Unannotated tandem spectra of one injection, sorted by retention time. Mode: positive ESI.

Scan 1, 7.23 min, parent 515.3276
435.3649 <100.0> 436.3706 <38.9> 174.1156 <36.8> 89.0719 <30.1> 303.1840 <30.1> 448.8279 <29.0> 429.2726 <28.5> 437.3666 <28.5> 453.3286 <26.4> 140.1483 <25.4> 337.1050 <25.4> 464.1217 <25.4> 239.1479 <23.8> 512.4132 <23.8>

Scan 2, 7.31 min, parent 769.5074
672.5206 <100.0> 673.5344 <45.7> 133.0881 <23.7> 674.5327 <17.3> 677.4874 <16.3> 383.1781 <12.9> 367.0963 <11.9> 678.1523 <11.9> 161.1156 <11.5> 423.0142 <11.5> 329.3045 <11.1> 445.1459 <10.9> 569.1861 <10.9> 89.0597 <10.7>

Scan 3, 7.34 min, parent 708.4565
628.4943 <100.0> 241.2489 <58.1> 141.1667 <57.3> 629.4942 <57.3> 611.4681 <52.4> 455.7525 <46.9> 133.0866 <42.0> 184.8877 <42.0> 483.3006 <41.3> 393.3111 <40.6> 197.2264 <39.2> 655.7944 <39.2> 621.1434 <37.8> 371.2251 <36.4>

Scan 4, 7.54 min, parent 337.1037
337.1040 <100.0> 181.0531 <85.4> 285.1827 <82.7> 170.9922 <58.6> 201.1513 <56.0> 275.1278 <45.3> 297.1426 <36.0> 198.0115 <8.0>

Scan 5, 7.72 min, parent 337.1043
337.1079 <100.0> 313.9529 <29.6> 219.1855 <28.6> 319.3226 <28.6> 335.2607 <28.1> 151.1146 <23.6> 303.3329 <23.6> 149.0251 <22.7> 219.0678 <22.7> 335.2170 <21.7> 291.2477 <18.2> 335.3007 <18.2> 318.9001 <17.2> 319.1451 <16.7>

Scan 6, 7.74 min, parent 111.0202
88.0244 <100.0> 111.0226 <95.0> 106.0176 <87.5> 91.0263 <81.2> 97.0087 <75.0>

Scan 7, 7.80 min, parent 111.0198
99.0101 <100.0> 97.0086 <79.1> 111.0183 <70.9> 101.0100 <62.8> 83.0497 <60.4> 107.0126 <52.3>

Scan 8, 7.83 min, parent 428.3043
187.0294 <100.0> 331.3199 <93.8> 107.0716 <61.9> 319.2124 <56.6> 107.0829 <54.0> 159.0933 <52.2> 189.1313 <52.2> 123.9438 <51.3> 89.0625 <49.5> 205.1295 <49.5> 348.3439 <46.9> 413.3636 <44.2> 108.0702 <43.4> 327.3797 <42.5>

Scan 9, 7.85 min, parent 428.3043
331.3206 <100.0> 393.3507 <79.7> 187.0269 <76.1> 107.0704 <55.1> 411.2805 <46.4> 285.2233 <44.9> 306.2410 <44.9> 209.1752 <44.2> 281.2321 <40.6> 301.2106 <40.6> 412.2730 <40.6> 226.1832 <39.1> 168.1424 <38.4> 227.1768 <38.4>

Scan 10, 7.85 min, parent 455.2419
455.2410 <100.0> 149.0202 <48.5> 334.7512 <25.8> 400.3204 <25.3> 101.0600 <24.0> 218.8765 <24.0> 453.4004 <23.1> 421.3396 <20.5> 285.1864 <20.1> 439.3518 <20.1> 453.3412 <20.1> 188.0775 <19.2> 391.2442 <19.2> 407.3834 <19.2>

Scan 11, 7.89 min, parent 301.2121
301.2138 <100.0> 276.1645 <35.5> 291.0067 <35.5> 254.1412 <32.5> 276.2735 <32.0> 259.2562 <31.4> 260.2591 <29.0> 258.2505 <27.8> 130.0662 <27.2> 221.1440 <26.6> 111.1126 <26.0> 283.1690 <23.7> 277.2624 <18.3> 120.0945 <17.7>

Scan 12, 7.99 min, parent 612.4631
612.4669 <100.0> 111.1189 <51.9> 167.1076 <36.5> 374.2994 <36.5> 129.0908 <32.8> 337.1850 <32.3> 500.1747 <31.7> 486.3821 <31.2> 568.4557 <30.7> 158.0593 <30.2> 221.1320 <29.6> 581.1667 <29.1> 295.1961 <28.6> 179.1191 <28.1>

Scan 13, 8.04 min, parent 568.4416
568.4498 <100.0> 127.1535 <75.0> 220.0662 <63.4> 485.3765 <58.9> 560.4694 <55.4> 199.1378 <54.4> 117.0919 <53.6> 266.2745 <53.6> 275.8540 <51.8> 551.4635 <50.9> 433.2437 <50.0> 119.0836 <48.2> 306.3140 <46.4> 487.3385 <46.4>

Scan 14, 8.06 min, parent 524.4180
524.4108 <100.0> 441.3583 <93.5> 443.3595 <48.4> 442.3556 <46.5> 479.3853 <43.8> 507.4438 <42.9> 486.3868 <41.0> 99.1189 <31.3> 89.0625 <30.4> 508.4249 <30.4> 133.0866 <30.0> 522.3535 <30.0> 329.3033 <29.5> 97.0987 <28.1>

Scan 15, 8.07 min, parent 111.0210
101.0080 <100.0> 100.0095 <95.7> 98.0049 <92.8> 109.0218 <92.8> 97.0090 <91.3> 87.0089 <89.8> 100.0235 <89.8> 107.0126 <85.5> 111.0225 <73.9>

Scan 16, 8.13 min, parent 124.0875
124.0884 <100.0> 80.2707 <45.8>

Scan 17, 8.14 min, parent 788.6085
788.6114 <100.0> 128.1530 <46.6> 239.9139 <43.1> 159.1158 <42.5> 377.3131 <40.4> 199.0537 <37.7> 331.1925 <37.7> 770.7234 <37.7> 577.7311 <34.9> 667.1191 <33.6> 496.8194 <32.9> 292.2798 <29.4> 521.7474 <28.8> 402.8140 <28.1>

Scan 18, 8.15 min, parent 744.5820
744.5772 <100.0> 127.1502 <35.8> 232.0780 <33.7> 133.0864 <33.2> 458.7709 <32.6> 225.2573 <32.1> 256.2244 <30.0> 319.2408 <30.0> 226.9522 <29.5> 367.2298 <29.5> 216.9163 <29.0> 82.0761 <28.4> 631.4018 <27.9> 709.4791 <27.9>

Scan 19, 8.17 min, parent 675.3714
675.3734 <100.0> 555.4152 <27.5> 556.4385 <12.5> 596.5549 <12.5> 166.0864 <11.4> 518.4016 <9.9> 507.3829 <8.9> 639.4694 <8.6> 381.2038 <8.4> 638.4543 <8.0> 561.0953 <7.8> 301.2208 <7.7> 629.2952 <7.5> 523.0968 <7.4>

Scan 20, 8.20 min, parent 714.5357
617.4605 <100.0> 618.4620 <76.8> 714.5342 <51.6> 385.2355 <37.7> 366.7003 <34.9> 161.0829 <33.0> 155.1785 <31.6> 429.7337 <29.8> 198.9023 <28.8> 326.2943 <28.4> 547.3322 <28.4> 461.8288 <26.5> 700.3639 <25.6> 90.1068 <24.6>

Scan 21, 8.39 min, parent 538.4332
538.4277 <100.0> 397.2760 <48.5> 353.3226 <39.2> 195.1287 <38.6> 131.0704 <38.0> 518.9459 <37.4> 199.1269 <35.1> 241.2525 <35.1> 109.1019 <34.5> 521.4413 <34.5> 161.0806 <33.9> 358.9084 <33.3> 520.5151 <30.4> 407.2876 <28.7>

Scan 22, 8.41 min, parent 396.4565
396.4604 <100.0> 217.9278 <28.4> 221.2418 <26.5> 132.1102 <25.6> 184.8881 <25.6> 310.6684 <25.1> 203.0168 <23.3> 225.1382 <22.3> 394.3058 <19.1> 379.3203 <16.7> 86.1046 <15.8> 299.1513 <15.8> 228.2660 <14.0> 353.1768 <13.5>

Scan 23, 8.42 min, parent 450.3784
405.3542 <100.0> 450.3822 <53.3> 314.9750 <44.0> 175.0348 <41.3> 82.9917 <40.7> 177.1187 <37.3> 435.3688 <37.3> 406.3587 <36.7> 155.1735 <34.7> 333.9622 <34.7> 434.3596 <34.7> 434.5148 <34.7> 290.2137 <34.0> 427.1824 <34.0>

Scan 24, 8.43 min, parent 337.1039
191.1790 <100.0> 205.1920 <96.9> 267.1283 <89.4> 239.1354 <78.8> 176.0277 <66.7> 300.8069 <63.6> 335.2604 <63.6> 133.0852 <59.1> 229.1947 <57.6> 191.0993 <56.0> 142.8914 <53.0> 198.8658 <43.9> 279.0460 <9.1> 311.0464 <9.1>

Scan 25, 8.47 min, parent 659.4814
659.4885 <100.0> 629.4651 <69.4> 653.9429 <69.4> 133.0879 <57.0> 467.3707 <57.0> 102.0668 <56.2> 288.1719 <55.4> 333.7828 <54.5> 89.0610 <52.9> 142.0871 <52.9> 650.9662 <52.9> 156.1135 <52.1> 233.1755 <51.2> 361.7418 <51.2>

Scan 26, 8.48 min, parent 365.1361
365.1395 <100.0> 158.9604 <76.6> 101.0600 <46.2> 305.1392 <42.4> 184.8959 <39.2> 151.1194 <36.7> 363.1156 <36.1> 163.0848 <32.3> 281.1687 <30.4> 329.2346 <26.0> 249.1398 <25.3> 193.0803 <24.7> 324.9849 <24.7> 176.9812 <23.4>

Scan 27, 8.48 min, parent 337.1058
337.1049 <100.0> 169.2086 <26.7> 224.2053 <25.8> 151.1047 <24.9> 82.9446 <19.9> 322.1921 <18.1> 140.0777 <11.8> 319.2834 <6.3> 331.1311 <2.7>

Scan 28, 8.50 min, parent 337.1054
337.1031 <100.0> 123.1152 <25.7> 80.9454 <19.2> 135.0047 <15.9> 335.3224 <12.2> 89.0569 <11.0> 298.3022 <6.9> 262.7794 <2.4>

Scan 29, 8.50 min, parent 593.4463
593.4439 <100.0> 585.4297 <88.3> 215.1252 <85.4> 133.0871 <70.8> 341.3537 <54.7> 102.0677 <54.0> 591.4207 <50.3> 413.2664 <48.9> 243.1455 <47.4> 301.0864 <45.3> 587.3945 <45.3> 185.8865 <43.1> 310.3107 <43.1> 584.9391 <43.1>

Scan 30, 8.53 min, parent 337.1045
337.1027 <100.0> 111.1189 <25.7> 256.2583 <25.3> 335.2967 <24.9> 279.1057 <24.1> 123.0821 <22.5> 222.9181 <22.5> 153.1052 <20.5> 322.8595 <19.3> 299.0029 <12.5> 298.3639 <4.4> 324.0285 <2.4>

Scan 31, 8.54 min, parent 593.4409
133.0860 <100.0> 593.4387 <52.1> 584.9196 <43.7> 283.1823 <30.2> 585.4261 <27.9> 202.8948 <24.5> 591.4177 <22.3> 370.3256 <20.3> 397.4061 <20.3> 101.0719 <19.7> 232.1233 <19.2> 540.8449 <18.6> 243.1485 <18.3> 460.9234 <18.3>

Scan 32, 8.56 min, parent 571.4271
562.9185 <100.0> 89.0598 <94.6> 563.4176 <85.8> 177.1155 <53.2> 563.9179 <53.2> 571.4257 <53.2> 437.2769 <49.3> 188.1109 <47.8> 565.8984 <38.5> 287.1736 <38.0> 232.1259 <36.1> 124.0831 <33.2> 102.0667 <32.7> 240.1386 <32.7>

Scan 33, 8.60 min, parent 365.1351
365.1369 <100.0> 223.1498 <47.1> 89.0625 <44.9> 127.0750 <44.2> 296.8653 <40.6> 347.3130 <40.6> 203.0222 <39.8> 288.2663 <34.8> 179.0952 <33.3> 319.1910 <31.2> 82.9428 <29.7> 347.2723 <21.0> 250.7961 <15.2> 348.4031 <13.8>

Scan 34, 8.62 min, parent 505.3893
496.8780 <100.0> 362.2220 <85.7> 133.0875 <73.5> 497.3915 <66.7> 499.3526 <55.8> 498.3773 <51.0> 124.0832 <50.3> 151.1535 <50.3> 363.2366 <50.3> 90.0652 <49.7> 210.1102 <49.0> 175.0979 <46.3> 225.1170 <46.3> 254.1442 <46.3>

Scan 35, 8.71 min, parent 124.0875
124.0885 <100.0> 108.0415 <17.3> 108.1117 <5.1>

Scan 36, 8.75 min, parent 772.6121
772.6154 <100.0> 756.5843 <60.5> 251.1271 <47.4> 233.9140 <45.4> 134.0964 <44.1> 133.0845 <42.1> 438.8524 <40.8> 769.5494 <38.8> 604.9462 <37.5> 676.1408 <36.2> 265.2022 <35.5> 268.9186 <33.5> 752.3798 <31.6> 770.3933 <31.6>

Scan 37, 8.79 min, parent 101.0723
101.0716 <100.0> 74.9579 <41.6>

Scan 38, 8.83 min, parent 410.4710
410.4715 <100.0> 242.3030 <18.4> 243.2943 <18.4> 162.9121 <17.6> 163.1482 <17.6> 85.1021 <16.7> 80.9471 <15.6> 226.9521 <14.7> 394.4158 <14.4> 228.2717 <14.1> 99.0813 <13.3> 128.1417 <12.4> 172.1198 <12.1> 391.3306 <11.2>

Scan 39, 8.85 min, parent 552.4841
552.4888 <100.0> 535.4598 <71.3> 537.9916 <49.6> 386.9111 <46.5> 416.8749 <46.5> 536.4549 <45.7> 493.3603 <45.0> 115.9695 <44.2> 205.1151 <44.2> 297.2627 <44.2> 341.3556 <43.4> 413.9374 <43.4> 535.5367 <43.4> 168.9165 <42.6>

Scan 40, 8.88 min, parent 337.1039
337.1056 <100.0> 278.9001 <34.4> 184.8878 <30.3> 126.0954 <26.8> 211.0366 <26.8> 319.2622 <24.2> 221.9192 <23.2> 189.1587 <17.7> 321.3755 <9.1>

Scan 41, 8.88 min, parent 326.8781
158.9655 <100.0> 293.1880 <45.7> 325.0567 <44.3> 294.6808 <42.1> 218.9177 <41.4> 90.9761 <39.3> 135.1157 <39.3> 295.6816 <37.9> 107.9690 <33.6> 167.1720 <33.6> 142.0018 <32.2> 280.9155 <32.2> 161.0753 <31.4> 165.0965 <31.4>

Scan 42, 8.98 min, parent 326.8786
90.9732 <100.0> 158.9668 <89.2> 263.0826 <72.9> 229.1106 <59.5> 261.8973 <59.5> 280.8223 <58.5> 304.0707 <54.1> 190.9071 <52.2> 132.9878 <51.4> 259.8905 <51.4> 260.9524 <50.4> 161.0905 <48.7> 279.9036 <46.9> 238.8836 <33.3>

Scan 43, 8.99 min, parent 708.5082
551.3326 <100.0> 327.0835 <65.3> 607.3881 <63.2> 663.4623 <61.8> 708.5140 <61.8> 302.9279 <57.6> 167.1360 <56.9> 495.2635 <55.6> 705.5431 <49.3> 383.1395 <48.6> 664.4541 <46.5> 171.1225 <44.4> 552.3293 <43.1> 184.8878 <39.6>

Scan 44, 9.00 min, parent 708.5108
708.5129 <100.0> 663.4543 <33.5> 607.3963 <30.6> 664.4572 <30.1> 439.2045 <18.9> 383.1412 <16.5> 665.4594 <13.3> 551.3254 <12.8> 609.4021 <12.5> 118.0879 <11.3> 175.1339 <10.0> 706.4838 <9.7> 186.8664 <9.6> 552.3407 <9.6>

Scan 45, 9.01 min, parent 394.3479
394.3430 <100.0> 392.3620 <43.8> 158.9664 <41.3> 180.9198 <36.9> 238.9053 <36.3> 226.9554 <33.1> 348.8601 <31.9> 236.1479 <31.2> 202.9007 <29.4> 122.0018 <28.1> 198.0399 <28.1> 155.0351 <26.9> 309.1390 <25.6> 379.3087 <24.4>

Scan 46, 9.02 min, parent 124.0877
124.0886 <100.0> 105.9501 <17.4> 95.0606 <10.2>

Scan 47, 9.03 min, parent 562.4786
562.4791 <100.0> 184.8880 <43.8> 281.2924 <41.8> 551.8674 <35.3> 313.2701 <31.8> 186.1226 <29.9> 336.9227 <29.9> 559.5089 <29.9> 224.8698 <28.4> 478.7408 <27.9> 551.4611 <26.9> 302.8277 <26.4> 473.7259 <26.4> 425.2746 <24.4>

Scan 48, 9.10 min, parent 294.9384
226.9492 <100.0> 158.9613 <39.4> 247.8770 <38.7> 255.1532 <34.8> 97.0126 <33.5> 90.9808 <29.0> 280.1631 <29.0> 227.0451 <12.3> 96.9558 <3.9> 135.9767 <3.9>

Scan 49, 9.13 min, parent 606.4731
115.1114 <100.0> 175.1375 <56.6> 327.7604 <56.6> 231.1924 <47.6> 603.9243 <45.8> 600.4218 <44.6> 173.1602 <41.0> 601.4282 <41.0> 269.7145 <38.5> 243.1549 <38.0> 272.7035 <38.0> 412.0027 <38.0> 117.0946 <36.7> 226.9518 <36.7>

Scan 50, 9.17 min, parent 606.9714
269.7221 <100.0> 173.1553 <86.8> 175.1378 <79.2> 301.2249 <72.9> 184.8882 <58.3> 115.1150 <45.8> 298.7356 <45.8> 604.4060 <45.1> 471.3063 <44.4> 185.1369 <43.8> 248.1935 <43.8> 406.3200 <43.8> 311.2926 <43.1> 330.2388 <43.1>

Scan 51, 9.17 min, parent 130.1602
130.1585 <100.0> 111.0183 <15.6>

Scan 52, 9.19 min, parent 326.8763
90.9769 <100.0> 158.9659 <70.9> 325.2809 <33.3> 80.9472 <32.9> 203.9354 <31.0> 258.9715 <29.1> 252.8341 <28.6> 325.2323 <27.2> 120.9872 <26.3> 258.8244 <26.3> 303.9979 <25.3> 195.0410 <24.4> 104.0069 <23.9> 91.9809 <23.0>

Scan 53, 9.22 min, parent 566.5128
352.8047 <100.0> 350.8678 <71.6> 281.2756 <63.7> 564.6520 <61.7> 175.1481 <60.8> 262.2486 <59.8> 329.1880 <59.8> 280.2614 <58.8> 344.7359 <56.8> 282.2700 <54.9> 249.2270 <53.9> 546.5143 <53.9> 455.3014 <52.9> 548.4912 <50.0>

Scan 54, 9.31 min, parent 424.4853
424.4882 <100.0> 254.8767 <45.6> 418.3657 <37.2> 406.3524 <35.0> 215.2562 <29.4> 370.2412 <29.4> 203.1808 <28.9> 379.3390 <28.9> 331.1561 <28.3> 378.3291 <28.3> 228.2670 <27.2> 256.2910 <26.7> 258.8944 <26.7> 273.9816 <26.1>

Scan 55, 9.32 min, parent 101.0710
101.0712 <100.0> 101.0900 <15.6> 100.5131 <4.8>

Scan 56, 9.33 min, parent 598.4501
226.9541 <100.0> 598.4499 <79.8> 283.2600 <54.8> 260.8687 <51.6> 281.2420 <50.0> 429.7790 <48.4> 254.2521 <47.6> 589.4438 <47.6> 411.3612 <46.8> 304.2890 <42.7> 426.7142 <42.7> 164.9218 <41.9> 186.1359 <41.1> 191.8971 <40.3>

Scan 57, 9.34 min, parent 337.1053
337.1069 <100.0> 132.9845 <34.1> 319.2979 <30.6> 308.9049 <29.4> 321.3188 <29.4> 276.1185 <25.9> 208.1100 <22.9> 326.6754 <22.4> 319.2198 <20.0> 208.9080 <18.8> 335.1772 <10.0> 190.9017 <8.8>

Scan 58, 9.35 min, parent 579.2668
164.9208 <100.0> 579.2729 <46.7> 350.8159 <27.9> 309.2824 <27.5> 142.9435 <27.1> 444.9284 <27.1> 226.9541 <25.8> 216.9341 <25.4> 419.8030 <24.6> 124.1211 <23.4> 225.1620 <23.4> 363.7830 <23.4> 264.8753 <22.9> 280.2550 <22.9>

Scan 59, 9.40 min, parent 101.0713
101.0744 <100.0> 97.2908 <7.4>

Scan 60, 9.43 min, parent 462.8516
226.9491 <100.0> 158.9666 <58.3> 85.1021 <38.8> 321.0477 <37.6> 350.8826 <37.1> 447.4012 <37.1> 208.8791 <34.1> 149.0251 <32.9> 201.0726 <32.9> 384.2179 <30.0> 227.9595 <28.2> 407.3713 <24.7> 296.8620 <24.1> 417.9189 <24.1>

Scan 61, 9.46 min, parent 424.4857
424.4875 <100.0> 123.9437 <18.0> 184.8909 <14.4> 311.1165 <14.4> 197.9836 <14.1> 310.8452 <13.4> 242.8432 <13.2> 226.9490 <12.7> 409.2751 <12.7> 175.9960 <12.2> 148.9352 <11.7> 407.3327 <11.7> 242.2967 <11.5> 302.8238 <11.3>

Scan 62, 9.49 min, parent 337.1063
337.1030 <100.0> 213.1181 <44.5> 167.9208 <38.7> 151.1096 <35.5> 158.9605 <33.5> 156.1384 <31.6> 181.1603 <29.0> 267.0894 <29.0> 200.9532 <28.4> 90.9750 <25.8> 272.0308 <25.2> 320.2930 <22.6> 268.9673 <21.9> 321.3185 <20.0>

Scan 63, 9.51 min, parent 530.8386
226.9531 <100.0> 184.8867 <98.6> 258.2775 <89.2> 132.9934 <86.5> 389.2488 <81.1> 90.9749 <79.7> 397.0810 <79.7> 506.3555 <78.4> 158.9628 <75.7> 135.1155 <74.3> 142.9413 <67.6> 365.0574 <66.2> 326.7789 <64.9> 203.0504 <62.2>

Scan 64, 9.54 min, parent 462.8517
226.9495 <100.0> 158.9665 <49.7> 184.8931 <37.7> 90.9758 <37.2> 298.3502 <36.6> 155.0918 <34.4> 158.9904 <32.8> 88.9781 <31.2> 294.9383 <27.3> 351.8325 <26.2> 82.9899 <25.7> 333.1706 <25.7> 456.8310 <24.6> 421.3506 <24.0>

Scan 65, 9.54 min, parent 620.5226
620.5239 <100.0> 123.1174 <54.1> 612.9313 <54.1> 331.9055 <51.1> 342.7820 <44.4> 395.4191 <44.4> 323.1703 <43.0> 251.1235 <42.2> 207.9520 <41.5> 284.8093 <41.5> 253.2867 <40.7> 436.2195 <40.7> 617.5087 <39.3> 311.9305 <38.5>

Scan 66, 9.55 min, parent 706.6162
706.6185 <100.0> 255.2312 <48.4> 186.1223 <39.8> 117.0918 <38.7> 283.2617 <37.1> 284.2715 <36.5> 663.5551 <35.5> 294.9571 <34.4> 300.8965 <33.9> 659.2504 <33.9> 81.0312 <32.3> 200.9541 <30.1> 436.1406 <30.1> 229.2157 <29.6>

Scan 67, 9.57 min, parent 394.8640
226.9491 <100.0> 158.9686 <74.5> 393.2204 <50.3> 251.1709 <47.1> 332.8805 <39.2> 212.8859 <38.6> 377.3494 <35.9> 180.0942 <35.3> 294.2202 <35.3> 323.2669 <34.6> 188.9673 <32.7> 170.9976 <32.0> 258.8434 <30.1> 378.3293 <29.4>

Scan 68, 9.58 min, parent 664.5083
173.1540 <100.0> 658.4777 <57.4> 173.1882 <56.2> 214.1678 <52.9> 661.4507 <49.0> 269.7169 <47.8> 664.5061 <45.2> 351.2103 <42.6> 388.2889 <42.6> 101.0962 <40.6> 189.1477 <40.0> 164.9203 <39.4> 602.6937 <37.4> 216.9192 <36.8>

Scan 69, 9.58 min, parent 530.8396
226.9537 <100.0> 420.7951 <68.8> 262.2513 <64.7> 140.0636 <51.7> 107.9710 <48.4> 158.9650 <43.4> 182.8902 <41.0> 396.9110 <41.0> 132.9867 <39.4> 268.9608 <38.5> 338.9396 <36.9> 231.0343 <36.1> 318.8147 <36.1> 159.9696 <35.3>

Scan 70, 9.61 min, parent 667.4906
173.1539 <100.0> 115.1140 <47.2> 117.0907 <44.5> 190.8991 <37.5> 429.2812 <37.1> 97.1126 <35.8> 133.0854 <31.0> 269.7246 <30.6> 101.0801 <30.1> 158.9686 <29.7> 173.1806 <29.2> 273.1978 <29.2> 175.1390 <28.4> 206.9188 <28.0>

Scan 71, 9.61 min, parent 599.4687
411.3613 <100.0> 226.9519 <40.1> 412.3616 <34.0> 294.9356 <31.5> 115.0659 <25.6> 132.9891 <23.8> 138.0081 <20.4> 531.3940 <19.4> 184.8880 <19.1> 305.1848 <18.8> 579.1999 <18.8> 287.1237 <18.5> 267.0930 <18.2> 430.9130 <18.2>

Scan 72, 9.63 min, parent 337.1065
337.1073 <100.0> 247.0017 <43.4> 142.0589 <36.4> 294.9611 <35.0> 226.9465 <33.6> 335.2538 <33.6> 319.2768 <32.2> 184.8853 <27.3> 299.0930 <27.3> 216.9137 <24.5> 224.8997 <22.4> 255.0202 <4.2>

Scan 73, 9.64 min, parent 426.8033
424.4894 <100.0> 242.8546 <52.7> 221.9314 <51.2> 374.8465 <48.8> 173.0786 <48.0> 175.0430 <47.2> 90.9823 <45.7> 398.8308 <44.9> 411.3014 <44.1> 175.1298 <42.5> 184.8880 <40.9> 425.2215 <40.9> 114.0913 <37.0> 423.7757 <37.0>

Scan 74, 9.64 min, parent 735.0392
117.0939 <100.0> 389.2419 <56.9> 101.0961 <54.9> 164.9205 <50.8> 175.1293 <43.5> 465.3651 <39.8> 735.0439 <39.0> 99.0815 <37.4> 178.1577 <36.2> 264.1706 <34.5> 184.2102 <32.1> 661.8012 <32.1> 349.2489 <30.9> 515.7175 <29.3>

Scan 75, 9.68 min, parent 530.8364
226.9525 <100.0> 168.8520 <26.5> 249.1299 <25.1> 158.9613 <24.0> 250.2487 <23.6> 513.9396 <23.3> 294.9414 <21.5> 428.7865 <21.1> 224.1101 <18.9> 238.2571 <18.9> 242.9224 <17.8> 294.9777 <17.5> 216.9163 <17.1> 486.3955 <16.4>

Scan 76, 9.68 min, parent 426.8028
424.4917 <100.0> 185.8838 <58.7> 90.9760 <35.3> 217.1447 <35.3> 173.0810 <34.7> 197.1315 <34.1> 184.8866 <33.5> 381.8019 <32.9> 242.2721 <30.5> 308.9221 <30.5> 312.8477 <30.5> 404.0279 <30.5> 108.9876 <28.7> 239.1509 <28.7>

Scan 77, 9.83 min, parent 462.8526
226.9527 <100.0> 158.9628 <84.5> 90.9784 <47.6> 252.1613 <33.9> 120.9850 <33.3> 268.9674 <32.2> 421.3847 <32.2> 185.8894 <31.0> 194.0125 <31.0> 443.1646 <30.3> 377.1628 <29.8> 161.0855 <28.6> 325.7848 <28.6> 252.8753 <26.8>

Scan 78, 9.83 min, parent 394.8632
226.9505 <100.0> 158.9646 <85.3> 90.9780 <64.4> 190.9029 <60.1> 107.9690 <38.0> 242.8544 <38.0> 393.2997 <33.1> 190.9731 <31.9> 377.3255 <28.8> 184.8939 <27.0> 349.8855 <25.8> 379.8585 <25.8> 204.0775 <25.1> 302.8311 <25.1>

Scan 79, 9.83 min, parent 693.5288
115.1085 <100.0> 283.2634 <99.6> 362.9265 <39.8> 233.1717 <39.1> 693.5377 <39.1> 226.9510 <35.5> 352.8101 <33.6> 336.7693 <30.9> 118.0944 <28.5> 216.9662 <28.5> 679.5927 <28.5> 173.1584 <25.4> 361.9424 <25.4> 488.7603 <25.4>

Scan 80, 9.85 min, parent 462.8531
158.9628 <100.0> 226.9564 <78.1> 97.1066 <39.9> 85.0985 <33.2> 82.9882 <32.6> 229.9932 <31.5> 160.9619 <30.9> 265.1924 <28.7> 141.1669 <28.1> 260.9332 <27.5> 452.9479 <27.5> 90.9764 <27.0> 342.8009 <27.0> 122.1182 <26.4>

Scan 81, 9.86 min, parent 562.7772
158.9658 <100.0> 226.9536 <71.4> 369.7600 <61.3> 184.8873 <57.1> 227.9627 <53.8> 177.1083 <50.4> 311.1520 <47.9> 109.0271 <47.1> 326.8801 <46.2> 429.3262 <42.0> 554.4761 <42.0> 306.9026 <41.2> 281.2890 <39.5> 518.9093 <39.5>

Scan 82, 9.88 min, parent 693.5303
173.1541 <100.0> 693.5334 <63.0> 690.6264 <53.1> 226.9535 <46.9> 175.1402 <44.6> 369.2595 <35.1> 241.2030 <34.6> 117.0963 <33.6> 243.1767 <33.6> 159.1436 <32.2> 101.0981 <31.8> 686.0082 <30.3> 272.1917 <29.9> 448.3355 <29.9>

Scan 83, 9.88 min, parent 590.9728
255.2329 <100.0> 226.9539 <69.7> 459.3303 <52.1> 588.5521 <48.5> 320.8592 <43.6> 172.1174 <42.4> 190.8990 <40.0> 266.2651 <40.0> 295.2034 <39.4> 120.9938 <38.2> 227.2056 <38.2> 256.2469 <37.6> 458.8181 <37.6> 349.2649 <37.0>

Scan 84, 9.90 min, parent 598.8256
158.9645 <100.0> 252.8815 <77.3> 430.9142 <69.1> 226.9543 <66.4> 278.9299 <60.0> 432.8384 <58.2> 190.9005 <57.3> 161.1359 <56.3> 139.1522 <54.5> 483.7730 <54.5> 350.8007 <53.6> 595.5167 <41.8> 106.9530 <40.0> 324.8775 <40.0>

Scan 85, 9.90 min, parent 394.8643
226.9516 <100.0> 393.2167 <65.8> 158.9602 <59.0> 90.9800 <57.3> 144.9281 <55.6> 373.0853 <55.6> 201.9559 <54.7> 132.9935 <50.4> 228.9632 <50.4> 128.0540 <49.6> 190.9043 <47.0> 358.8854 <43.6> 377.3326 <41.9> 393.1694 <41.9>

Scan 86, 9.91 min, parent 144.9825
144.9849 <100.0> 121.9678 <97.8> 103.9551 <22.8> 131.9632 <13.0> 122.9718 <10.0> 87.0740 <7.8> 123.9440 <6.2>

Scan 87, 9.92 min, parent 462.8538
158.9673 <100.0> 226.9537 <24.7> 244.0425 <23.2> 326.8983 <23.2> 184.8880 <21.7> 284.8277 <19.5> 184.2102 <18.0> 227.9509 <16.5> 421.3606 <15.7> 444.1867 <15.7> 113.1336 <15.4> 239.1574 <15.0> 252.8786 <15.0> 162.0888 <14.2>

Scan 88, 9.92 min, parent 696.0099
226.9516 <100.0> 173.1549 <67.1> 170.9901 <45.6> 241.2000 <45.0> 692.5690 <44.3> 696.0041 <42.9> 430.9124 <42.3> 473.8775 <40.9> 283.2764 <40.3> 269.7278 <39.6> 356.7837 <38.9> 554.3735 <38.9> 120.9851 <38.3> 513.3546 <38.3>

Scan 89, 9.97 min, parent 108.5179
98.0136 <100.0> 100.0148 <33.6> 107.0166 <29.6> 87.0051 <26.5> 90.9484 <25.2> 96.0105 <25.2> 101.0099 <22.1> 97.1064 <12.8> 100.1029 <9.3> 74.9354 <7.5>

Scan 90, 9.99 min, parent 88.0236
88.0239 <100.0> 86.0049 <97.0> 79.0194 <54.3> 74.9362 <41.3>

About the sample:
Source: Homo sapiens
Instrument: maXis
Method: C18 positive ESI, maXis Q-TOF
Treatment: personal products resumed
Clinical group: healthy
Material: skin swab, Foot
Time: week 9
Data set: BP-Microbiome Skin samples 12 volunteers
